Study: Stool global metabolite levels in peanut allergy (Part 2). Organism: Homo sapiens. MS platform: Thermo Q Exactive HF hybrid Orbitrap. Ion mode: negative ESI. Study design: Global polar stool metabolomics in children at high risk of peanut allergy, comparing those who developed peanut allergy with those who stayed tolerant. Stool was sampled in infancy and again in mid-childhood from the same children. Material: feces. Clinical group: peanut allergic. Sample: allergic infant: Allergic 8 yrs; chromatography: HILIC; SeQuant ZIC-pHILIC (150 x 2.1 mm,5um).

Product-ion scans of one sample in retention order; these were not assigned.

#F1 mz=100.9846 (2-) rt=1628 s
above 50% of base peak: 56.9947 / 60.9921 | below 5%: 60.5489 / 69.3541 / 69.3608 / 75.7030 / 77.9456 / 79.0665 / 80.3261 / 82.7439 / 83.0581 / 96.2319

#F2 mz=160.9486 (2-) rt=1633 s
above 50% of base peak: 60.9921 | 20-50%: 72.9687 | 5-20%: 116.9587 | below 5%: 160.9484

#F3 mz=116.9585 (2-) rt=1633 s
above 50% of base peak: 60.9920 | 20-50%: 72.9688 | 5-20%: 73.0282 | below 5%: 53.2391 / 54.1232 / 64.4111 / 66.6081 / 66.7348 / 69.4209 / 72.4859 / 72.5631 / 75.4903 / 75.5554 / 75.7311 / 77.9375 / 78.9501 / 90.7396 / 96.2193 / 106.7699 / 121.7776 / 133.4177

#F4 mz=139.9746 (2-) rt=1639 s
above 50% of base peak: 57.6972 / 58.9364 / 66.4454 / 67.4316 / 69.2111 / 69.4089 / 69.5931 / 69.6150 / 75.7021 / 75.7543 / 75.7779 / 79.1030 / 79.1635 / 82.6365 / 82.8540 / 90.5910 / 96.2254 / 100.0279 / 105.3691 / 133.5374 / 155.7641

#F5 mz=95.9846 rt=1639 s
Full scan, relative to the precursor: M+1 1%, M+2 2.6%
above 50% of base peak: 77.9686 | 5-20%: 78.9952 / 90.8917

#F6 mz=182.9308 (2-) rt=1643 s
above 50% of base peak: 138.9408 | 20-50%: 60.9921 / 182.9310 | 5-20%: 56.9947 / 59.9842 / 156.9507 | below 5%: 58.9362 / 64.4163 / 70.6982 / 75.0138 / 77.9459 / 78.3977 / 81.9677 / 86.3627 / 89.8777 / 121.7907 / 133.7598 / 151.9664 / 200.9416

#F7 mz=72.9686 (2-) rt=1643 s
above 50% of base peak: 54.1253 / 63.8429 / 63.8467 / 65.4285 / 66.4785 / 69.2137 / 69.2720 / 69.3471 / 69.4394 / 75.4246 / 78.7365

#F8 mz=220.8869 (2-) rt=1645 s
above 50% of base peak: 220.8873 | 20-50%: 56.9947 / 59.9842 | 5-20%: 72.9688 | below 5%: 60.9919 / 64.4090 / 75.7341 / 75.7483 / 77.9350 / 79.2711 / 96.2166 / 107.8660 / 120.9707 / 121.7753 / 184.1121 / 215.3096

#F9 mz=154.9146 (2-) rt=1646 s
above 50% of base peak: 59.9842 / 72.9687 | 5-20%: 54.1230 / 60.9920 / 70.1518 / 74.8500 / 75.0624 / 75.1786 / 78.4421 / 78.5372 / 78.5625 / 78.6811 / 82.1531 / 82.1696 / 82.1748 / 86.0190 / 86.0535 / 86.0887 / 90.1888 / 93.7642 / 107.8719 / 109.2731 / 110.0286 / 110.3593 / 121.7800 / 121.9083 / 133.7086 / 154.9149

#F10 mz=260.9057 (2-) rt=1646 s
above 50% of base peak: 60.9921 / 116.9587 / 154.9149 | 20-50%: 72.9687 / 160.9491 / 198.9052 / 204.9133 | 5-20%: 172.9251 | below 5%: 56.9946 / 58.9330 / 59.9841 / 75.9435 / 107.8742 / 133.4326 / 159.0616 / 185.5869 / 216.9162 / 220.5714 / 260.9071

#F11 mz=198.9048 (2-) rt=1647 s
above 50% of base peak: 60.9921 / 154.9149 | 20-50%: 198.9052 | 5-20%: 172.9256 | below 5%: 59.9843 / 72.9688

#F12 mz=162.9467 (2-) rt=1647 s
above 50% of base peak: 60.9921 | 20-50%: 74.9668 / 118.9566 | 5-20%: 61.9873 / 62.9964 / 72.9687

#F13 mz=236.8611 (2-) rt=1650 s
above 50% of base peak: 236.8615 | 20-50%: 59.9842 / 72.9687 | 5-20%: 60.9921 | below 5%: 98.9477 / 116.9590 / 130.9382 / 254.8723

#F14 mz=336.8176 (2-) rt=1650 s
above 50% of base peak: 236.8615 | 20-50%: 292.8283 | 5-20%: 59.9843 / 72.9687 / 172.9167 / 336.8167 | below 5%: 60.9921

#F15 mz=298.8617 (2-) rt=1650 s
above 50% of base peak: 236.8614 | 5-20%: 59.9842 / 60.9920 / 72.9687

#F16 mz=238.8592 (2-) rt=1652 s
above 50% of base peak: 238.8598 | 20-50%: 59.9842 / 72.9687 | 5-20%: 74.9668 | below 5%: 60.9921 / 98.9482 / 130.9377 / 156.9418 / 220.8875 / 256.8710

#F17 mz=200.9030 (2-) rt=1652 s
above 50% of base peak: 60.9921 | 20-50%: 138.9408 / 156.9129 | 5-20%: 56.9945 / 59.9841 / 90.9702 / 174.9233 / 182.9310 / 200.9035 | below 5%: 62.9963 / 107.8805 / 156.9505

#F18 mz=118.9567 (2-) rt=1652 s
above 50% of base peak: 60.9921 | 20-50%: 74.9670 | 5-20%: 62.9962 | below 5%: 57.5584 / 58.9327 / 58.9868 / 61.7364 / 64.4102 / 69.0338 / 70.6924 / 74.7680 / 76.2407 / 78.6770 / 82.4866 / 82.5376 / 103.1340 / 105.1304 / 133.2163 / 133.2263 / 138.5550

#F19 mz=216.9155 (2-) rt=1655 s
above 50% of base peak: 60.9921 / 154.9149 | 20-50%: 198.9053 | 5-20%: 72.9687 / 116.9587 / 172.9274 | below 5%: 90.9701 / 216.9153

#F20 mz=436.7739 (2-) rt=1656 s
above 50% of base peak: 236.8614 / 374.7741 | 20-50%: 72.9687 | 5-20%: 59.9842 / 436.7751 | below 5%: 60.9918 / 300.3764 / 392.7815

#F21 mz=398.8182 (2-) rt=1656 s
above 50% of base peak: 236.8614 / 292.8283 | 20-50%: 72.9687 / 336.8181 | 5-20%: 59.9842 / 60.9919 | below 5%: 75.2606 / 78.6410 / 82.2465 / 82.2542 / 82.2592 / 336.7754 / 342.8250

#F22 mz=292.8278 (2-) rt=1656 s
above 50% of base peak: 236.8614 | 5-20%: 59.9842 / 72.9687

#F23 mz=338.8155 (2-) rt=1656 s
above 50% of base peak: 238.8598 | 20-50%: 236.8614 / 294.8264 / 338.8158 | 5-20%: 59.9843 / 72.9688 / 74.9664 | below 5%: 60.9919 / 172.9159

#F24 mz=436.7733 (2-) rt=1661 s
above 50% of base peak: 236.8614 / 374.7739 | 20-50%: 72.9686 | 5-20%: 59.9842 | below 5%: 392.7801 / 436.7711

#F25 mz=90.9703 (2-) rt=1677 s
above 50% of base peak: 74.9898 / 93.0004 | 5-20%: 59.9663 / 75.9612 / 90.9705

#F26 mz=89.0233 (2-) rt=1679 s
above 50% of base peak: 89.0234 | below 5%: 53.1511 / 58.9147 / 68.0855 / 69.3485 / 69.5534 / 71.0127 / 71.1291 / 77.8320 / 77.9334 / 82.5678 / 86.5694 / 87.0079 / 97.2136

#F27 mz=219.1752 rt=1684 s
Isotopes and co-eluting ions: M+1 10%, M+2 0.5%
above 50% of base peak: 219.1755 | below 5%: 77.9340 / 90.9125 / 94.9666 / 107.8708 / 110.9391 / 184.0552 / 185.9267

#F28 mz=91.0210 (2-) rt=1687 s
above 50% of base peak: 74.9898 / 93.0004 | 5-20%: 59.9662 / 91.0212 | below 5%: 75.9611

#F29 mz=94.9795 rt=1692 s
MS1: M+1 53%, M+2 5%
above 50% of base peak: 76.9691 | 20-50%: 94.9798

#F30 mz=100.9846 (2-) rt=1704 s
above 50% of base peak: 56.9947 / 60.9921 | below 5%: 59.2691 / 61.4637 / 62.0987 / 64.0009 / 64.4178 / 66.5941 / 66.6365 / 66.6404 / 69.4028 / 69.4078 / 69.4421 / 69.4462 / 70.6983 / 70.7915 / 72.4290 / 75.5506 / 75.5669 / 75.5728 / 75.6009 / 75.6125 / 75.6168 / 75.6987 / 77.9448 / 78.9446 / 83.9448 / 86.4563 / 86.4838 / 86.9638 / 96.2274 / 105.1636 / 107.8811

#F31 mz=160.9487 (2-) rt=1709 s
above 50% of base peak: 60.9921 / 72.9687 | 20-50%: 116.9587 | below 5%: 120.9711

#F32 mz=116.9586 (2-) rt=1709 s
above 50% of base peak: 60.9921 | 20-50%: 72.9688 | 5-20%: 54.1244 / 69.4652 / 72.4325 / 72.4370 / 72.4544 / 73.0283 / 82.5350 / 133.3674 | below 5%: 50.9717 / 69.3346 / 69.3575 / 69.3772 / 69.4443 / 69.4749 / 72.3646 / 72.4277 / 75.6368 / 75.6414 / 77.9383 / 79.0177 / 79.0380 / 79.8551 / 82.5650 / 82.6472 / 82.6742 / 86.5262 / 96.2221 / 100.0138 / 107.8735 / 121.7768 / 121.7858 / 129.3823

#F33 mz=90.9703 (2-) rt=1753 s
above 50% of base peak: 74.9898 / 93.0004 | 5-20%: 59.9662 / 90.9704 | below 5%: 59.0128 / 75.9612

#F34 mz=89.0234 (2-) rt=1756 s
above 50% of base peak: 89.0234 | below 5%: 63.8107 / 63.8962 / 64.4164 / 66.2199 / 69.0515 / 70.6958 / 71.0124 / 81.4329 / 86.3635 / 87.0078 / 96.2238 / 99.1405

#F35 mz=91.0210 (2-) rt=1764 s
above 50% of base peak: 74.9898 / 93.0004 | 5-20%: 59.9662 / 75.9614 / 91.0211 | below 5%: 59.0125

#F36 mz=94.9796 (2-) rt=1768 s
above 50% of base peak: 76.9690 | 20-50%: 94.9798 | below 5%: 58.9709

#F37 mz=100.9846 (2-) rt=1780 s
above 50% of base peak: 56.9947 / 60.9920 | below 5%: 54.1252 / 60.7746 / 63.9591 / 64.4143 / 66.5257 / 66.5438 / 69.5172 / 69.5219 / 69.6572 / 70.6952 / 72.3028 / 72.3400 / 72.5136 / 72.5368 / 75.6721 / 75.7021 / 77.4648 / 77.8785 / 77.9420 / 78.8939 / 79.1008 / 86.6657 / 107.8726 / 113.7828
